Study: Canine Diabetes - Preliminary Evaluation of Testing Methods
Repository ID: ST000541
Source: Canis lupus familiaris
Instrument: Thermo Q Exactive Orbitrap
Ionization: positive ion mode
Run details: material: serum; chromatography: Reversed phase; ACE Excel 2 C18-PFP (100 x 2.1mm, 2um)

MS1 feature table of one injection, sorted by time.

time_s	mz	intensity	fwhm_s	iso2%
908	300.2887	3.4e5	2	-
909	81.5203	2.8e5	4	-
909	89.0080	4.6e5	2	-
910	84.0637	6.5e5	2	-
910	280.2626	2.4e5	3	-
910	85.0759	3.2e5	1	-
911	89.5065	5.6e5	2	-
911	732.5516	2.7e5	78	-
911	822.5983	4.9e5	70	-
911	84.0637	6.6e5	3	-
911	125.0959	4.0e5	2	-
911	91.0083	3.1e5	3	-
912	85.0759	3.7e5	1	-
912	443.2390	2.1e5	2	-
912	89.0080	4.0e5	2	-
912	81.5204	2.7e5	2	-
912	538.3854	3.9e5	5	4
913	89.5066	5.8e5	3	-
914	89.0080	4.4e5	3	-
914	91.0083	3.2e5	2	-
914	85.0759	2.9e5	1	-
914	92.5031	2.2e5	2	-
914	407.2779	4.6e5	2	-
914	429.2600	2.1e5	2	-
915	84.0636	6.4e5	1	-
915	91.0082	3.1e5	3	-
916	84.0637	6.7e5	1	-
916	81.5203	2.7e5	3	-
916	89.0080	4.4e5	3	-
916	111.0507	2.6e5	8	-
916	85.0759	2.6e5	1	-
917	356.3511	2.3e5	3	-
917	84.0636	6.8e5	2	-
917	89.5065	5.6e5	2	-
917	81.5203	2.5e5	3	-
918	85.0759	1.0e6	1	-
918	113.0704	2.4e5	1	-
918	103.0863	2.3e5	2	-
918	128.1179	1.9e5	1	-
918	89.5065	5.9e5	3	-
918	91.0083	3.3e5	3	-
919	89.0080	3.9e5	1	-
919	85.0759	5.5e5	1	-
919	303.2308	2.4e5	2	-
921	89.5065	5.7e5	2	-
921	91.0083	3.2e5	2	-
921	81.5203	3.0e5	2	-
922	356.3510	2.0e5	3	-
922	92.5031	3.0e5	10	-
923	226.1582	6.2e5	2	-
923	85.0759	4.1e5	1	-
923	84.0636	6.4e5	5	-
923	81.5203	2.5e5	1	-
924	110.0230	2.7e5	17	-
924	89.5066	6.3e5	3	-
924	81.5203	2.7e5	2	-
924	70.9909	1.7e5	2	-
925	350.3253	1.7e5	3	-
925	91.0083	3.6e5	5	-
925	84.0636	6.6e5	3	-
925	85.0759	3.9e5	1	-
926	89.0080	4.9e5	7	-
927	111.0507	2.7e5	10	-
927	70.9910	1.7e5	4	-
927	110.9885	2.6e5	5	-
927	89.5065	5.3e5	1	-
927	92.5031	3.1e5	6	-
927	279.2310	2.1e5	3	-
928	335.1503	2.8e5	3	37
928	89.0080	4.0e5	5	-
928	85.0759	7.0e5	2	-
928	91.0082	3.0e5	1	-
928	84.0636	6.8e5	1	-
928	109.0760	2.3e5	96	-
928	113.0704	1.9e5	1	-
929	89.5065	5.7e5	3	-
930	85.0759	7.0e5	1	-
931	84.0637	6.4e5	3	-
931	92.5031	2.8e5	4	-
933	89.5065	5.4e5	1	-
933	89.0080	4.0e5	3	-
933	113.0705	2.8e5	2	-
933	433.7607	2.6e5	55	-
933	91.0083	3.5e5	5	-
934	81.5203	2.1e5	1	-
934	85.0759	9.1e5	1	-
934	84.0636	6.9e5	3	-
934	113.0705	2.9e5	1	-
934	110.9888	2.6e5	3	-
935	89.5066	5.8e5	3	-
935	85.0759	3.1e5	1	-
935	81.5203	2.5e5	1	-
936	92.5030	3.1e5	1	-
936	110.9889	2.5e5	2	-
936	92.5031	2.7e5	2	-
937	85.0759	8.6e5	1	-
937	81.5203	2.2e5	1	-
937	91.0082	3.0e5	1	-
937	111.0508	2.6e5	10	-
937	84.0636	7.0e5	2	-
